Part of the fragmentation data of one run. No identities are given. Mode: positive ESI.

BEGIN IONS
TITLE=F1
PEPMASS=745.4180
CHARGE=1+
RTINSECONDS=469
122.0710 16
745.4178 999
END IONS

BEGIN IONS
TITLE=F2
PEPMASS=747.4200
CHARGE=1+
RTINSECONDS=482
206.4720 19
747.4236 999
END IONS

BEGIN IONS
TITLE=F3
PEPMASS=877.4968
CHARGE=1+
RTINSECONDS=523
877.4967 999
END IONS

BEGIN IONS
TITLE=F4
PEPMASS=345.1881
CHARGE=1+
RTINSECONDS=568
162.0554 12
189.0661 6
225.1273 6
229.0974 7
229.1822 17
230.1864 6
243.1130 7
257.0925 9
257.1316 9
267.1124 7
271.1093 13
273.1664 7
285.1231 26
285.1502 6
289.1551 13
299.1374 10
299.1642 7
313.1174 33
317.1479 10
327.1331 16
327.1620 6
345.1883 999
END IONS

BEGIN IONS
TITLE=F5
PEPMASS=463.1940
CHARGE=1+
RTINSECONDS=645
81.0695 29
113.0219 34
133.1006 31
135.0794 33
149.0952 28
151.0756 33
191.1058 39
229.0843 29
247.1322 28
347.1085 55
359.1570 32
375.1392 53
445.2728 35
456.0006 31
463.1938 999
END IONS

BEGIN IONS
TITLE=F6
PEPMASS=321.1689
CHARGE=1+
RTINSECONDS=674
105.0329 119
119.0847 110
121.1005 107
135.0795 169
145.1000 115
159.1158 107
173.0950 163
187.1105 141
201.0897 107
201.1262 118
215.1418 142
219.1356 117
229.1223 129
233.1153 166
247.1321 120
257.1531 107
261.1134 125
261.1476 145
275.1629 146
285.1469 146
303.1582 173
321.1656 999
END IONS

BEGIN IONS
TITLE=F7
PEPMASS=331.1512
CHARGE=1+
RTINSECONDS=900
109.1002 28
147.0791 25
149.0947 22
157.0998 22
159.1152 33
161.0950 23
177.0884 24
187.1097 25
189.0885 21
211.1093 29
227.1425 24
239.1406 23
253.1572 28
257.1518 21
267.1717 26
269.2650 34
271.1312 21
271.1694 41
285.1819 31
299.0677 25
313.1775 27
331.1486 999
END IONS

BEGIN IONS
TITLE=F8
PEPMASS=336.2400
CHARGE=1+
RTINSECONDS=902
57.0333 999
95.0850 888
115.0744 882
179.0288 583
204.9668 553
303.0216 845
END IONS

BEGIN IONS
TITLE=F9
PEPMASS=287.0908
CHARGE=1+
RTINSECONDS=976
105.0332 295
107.0855 30
131.0855 16
147.0801 74
147.1165 18
159.1170 16
167.0333 17
185.1321 18
187.1117 19
197.0589 25
209.0441 999
209.1320 28
213.1272 21
227.0699 71
227.1425 29
227.1777 17
245.0796 17
245.1533 98
255.1375 22
269.1538 19
269.1903 20
287.0876 509
END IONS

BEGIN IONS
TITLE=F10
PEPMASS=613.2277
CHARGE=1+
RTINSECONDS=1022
50.9998 26
54.0115 24
99.8773 25
101.0067 23
209.1308 25
246.0865 23
287.0725 24
359.2388 23
437.1914 41
451.2078 42
463.2497 92
466.3936 38
481.1838 47
481.2551 81
496.2068 42
507.2392 191
523.2314 46
525.2491 498
533.2174 394
540.1967 53
551.2267 175
569.2389 999
END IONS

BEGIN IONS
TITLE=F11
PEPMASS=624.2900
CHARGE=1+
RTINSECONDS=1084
110.0959 39
138.0907 25
147.1168 32
156.1015 224
184.0722 18
353.1803 17
416.2534 24
434.2631 92
452.2721 102
470.2816 19
490.2898 86
492.2449 20
493.2459 18
507.3087 23
508.2998 339
510.2537 29
511.2625 37
524.3109 30
525.3158 75
526.3107 999
606.2770 27
624.2820 43
END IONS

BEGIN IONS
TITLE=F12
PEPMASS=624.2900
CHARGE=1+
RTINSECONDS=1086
110.0962 37
138.0907 31
147.1158 31
156.1015 215
157.1041 19
184.0725 27
372.2110 14
416.2537 29
434.2636 107
452.2731 103
470.2807 16
470.3251 24
488.3364 16
490.2887 88
508.2997 353
511.2621 13
524.3132 18
525.3176 36
526.3105 999
532.2405 12
606.2739 28
624.2853 52
END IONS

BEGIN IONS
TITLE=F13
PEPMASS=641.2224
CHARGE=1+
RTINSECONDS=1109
104.1058 36
451.2097 34
464.2164 24
479.2030 39
492.2136 47
493.2195 29
495.2012 211
496.2083 63
508.2036 31
509.1776 641
510.2263 106
519.2016 183
520.2079 158
521.1753 28
525.2469 26
537.2120 159
539.1968 37
542.2130 66
554.2143 999
555.2150 35
569.2369 95
581.2004 113
END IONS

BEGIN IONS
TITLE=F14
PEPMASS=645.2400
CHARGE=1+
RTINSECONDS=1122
470.1906 122
471.1930 303
472.2010 99
484.2089 165
485.2073 515
486.2146 213
511.1842 99
512.1952 193
512.2365 159
513.2383 598
514.2456 193
522.2228 134
523.2242 410
529.1948 100
541.2333 337
543.2071 136
546.2355 114
556.2314 165
557.2293 350
558.2355 999
567.2125 237
585.2220 338
END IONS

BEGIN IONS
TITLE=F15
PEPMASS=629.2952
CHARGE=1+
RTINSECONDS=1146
120.9114 56
133.1017 55
497.2171 69
509.1799 58
509.2523 129
510.2217 188
521.2195 267
523.2333 70
537.2509 243
538.2571 63
539.2635 132
541.2796 133
553.2401 348
566.2505 150
567.2565 91
569.2758 999
585.2678 756
597.2702 934
598.2769 227
601.3019 106
611.2448 79
629.2928 642
END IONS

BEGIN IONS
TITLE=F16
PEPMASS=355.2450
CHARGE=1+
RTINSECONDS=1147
187.0573 44
337.2123 6
355.2451 999
END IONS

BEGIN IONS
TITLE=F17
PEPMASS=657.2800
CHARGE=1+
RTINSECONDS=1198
56.0548 61
77.9829 65
98.0742 64
110.8876 71
150.8749 78
154.8838 70
200.8729 64
285.2521 72
467.2698 144
468.2787 193
496.2397 173
497.2453 257
510.2184 143
511.2181 262
523.2231 157
526.2819 142
541.2332 177
569.2740 249
570.2745 999
582.9056 71
589.3110 90
END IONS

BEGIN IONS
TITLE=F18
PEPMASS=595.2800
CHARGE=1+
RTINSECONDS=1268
432.1879 14
447.2140 16
448.2202 17
449.2227 33
460.2230 24
461.2280 56
462.2327 111
463.2390 78
475.2361 16
489.2545 22
493.2530 18
494.2585 27
506.2239 24
507.2224 44
533.2534 79
534.2562 239
535.2601 868
536.2623 43
563.2528 18
566.2367 35
567.2941 38
595.2808 999
END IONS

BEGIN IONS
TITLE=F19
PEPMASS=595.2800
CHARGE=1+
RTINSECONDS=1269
162.8749 14
192.8600 15
199.8494 14
257.2483 17
432.1914 28
460.2238 16
461.2218 56
462.2302 71
463.2418 57
475.2086 26
483.0630 16
494.2582 39
507.2289 52
533.2537 92
534.2566 142
535.2598 940
551.2579 38
564.9923 17
566.2407 30
567.2807 33
577.2668 27
595.2804 999
END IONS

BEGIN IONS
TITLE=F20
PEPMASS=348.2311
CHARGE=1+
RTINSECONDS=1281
81.0630 6
85.0288 6
133.9044 7
149.9835 6
226.0051 6
282.0159 6
288.8101 7
291.9428 6
332.1970 13
333.0289 19
335.6754 6
348.2314 999
END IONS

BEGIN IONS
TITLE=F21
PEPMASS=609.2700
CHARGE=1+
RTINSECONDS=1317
209.1174 89
210.1202 42
237.1121 71
282.2796 36
451.2469 41
475.2118 232
482.2316 61
501.2271 29
502.2376 59
503.2428 62
505.2597 64
507.2399 93
518.2356 37
522.2255 35
533.2538 999
535.2305 36
537.2914 42
548.2729 74
549.2770 103
551.2292 49
565.2798 560
581.2778 67
END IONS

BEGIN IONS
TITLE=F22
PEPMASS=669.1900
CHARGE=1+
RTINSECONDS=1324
110.9936 27
122.0941 27
129.8931 32
150.8245 27
181.1466 26
219.9432 26
283.1175 26
283.2601 84
307.9279 27
309.0256 27
311.2917 61
488.8072 26
495.1542 203
496.1468 55
521.1307 44
522.1299 999
536.1369 47
554.1606 31
580.6571 29
594.1409 62
609.1857 125
610.1813 28
END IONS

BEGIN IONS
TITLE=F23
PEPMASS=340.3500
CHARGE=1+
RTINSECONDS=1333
50.9168 163
51.0677 157
54.0289 183
69.0693 213
72.0986 161
81.0695 299
89.8892 177
94.0726 182
97.1011 183
98.1037 315
112.0829 293
142.1705 199
145.0997 189
207.1592 171
211.2092 192
217.2437 180
264.1548 191
305.3089 337
340.3538 999
END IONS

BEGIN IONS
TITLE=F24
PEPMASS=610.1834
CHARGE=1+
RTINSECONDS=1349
73.0461 128
91.0571 999
93.0358 44
114.0726 72
149.0447 163
167.0552 587
221.0839 221
225.0412 109
239.0947 859
268.9781 355
281.0484 104
285.0093 868
286.9867 120
299.0617 965
303.0196 433
344.9751 267
355.0692 719
371.0410 89
372.0454 45
373.0777 68
400.9858 68
418.9955 396
END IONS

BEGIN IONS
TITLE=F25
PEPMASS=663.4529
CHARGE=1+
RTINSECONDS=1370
125.8729 15
186.8161 10
208.2347 14
327.0764 46
363.1690 24
383.1400 261
439.2022 782
450.7874 11
495.2649 999
545.5918 12
551.3253 50
565.2181 12
END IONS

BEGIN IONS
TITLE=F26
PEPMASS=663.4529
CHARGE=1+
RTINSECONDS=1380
307.1088 14
327.0778 42
363.1712 10
383.1403 242
439.2025 719
495.2652 999
551.3284 60
END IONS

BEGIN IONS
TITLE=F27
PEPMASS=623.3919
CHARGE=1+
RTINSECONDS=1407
51.9154 34
53.9023 31
62.9818 43
69.8801 33
87.9440 33
126.9423 39
133.9869 32
145.0606 83
289.1750 467
303.1906 57
365.1749 173
379.1885 999
397.1990 65
496.1521 41
519.1251 34
563.1652 34
611.1277 39
614.1223 34
623.3896 206
END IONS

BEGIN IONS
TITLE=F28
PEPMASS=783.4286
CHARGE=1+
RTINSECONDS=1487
149.0204 12
182.9695 11
198.9643 26
228.9756 17
230.9931 24
270.9856 372
271.9884 27
273.1798 266
274.1830 35
286.9805 14
288.9962 81
323.0397 15
329.0275 360
330.0300 41
331.0280 14
345.0220 13
453.2821 43
454.2875 12
555.2202 999
556.2232 298
557.2223 70
783.4279 79
END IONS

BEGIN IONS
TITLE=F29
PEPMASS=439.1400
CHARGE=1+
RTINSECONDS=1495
191.0170 113
193.0317 526
205.0309 102
207.0468 215
209.0264 368
210.0347 152
219.0479 117
221.0632 199
233.0615 181
234.0706 443
235.0785 999
248.0861 624
249.0947 198
251.0734 111
275.1079 98
276.1167 164
313.1448 117
336.1624 527
411.1146 113
416.1193 272
434.1295 643
439.1414 116
END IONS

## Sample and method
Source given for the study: environmental samples
Instrument: Q Exactive
Study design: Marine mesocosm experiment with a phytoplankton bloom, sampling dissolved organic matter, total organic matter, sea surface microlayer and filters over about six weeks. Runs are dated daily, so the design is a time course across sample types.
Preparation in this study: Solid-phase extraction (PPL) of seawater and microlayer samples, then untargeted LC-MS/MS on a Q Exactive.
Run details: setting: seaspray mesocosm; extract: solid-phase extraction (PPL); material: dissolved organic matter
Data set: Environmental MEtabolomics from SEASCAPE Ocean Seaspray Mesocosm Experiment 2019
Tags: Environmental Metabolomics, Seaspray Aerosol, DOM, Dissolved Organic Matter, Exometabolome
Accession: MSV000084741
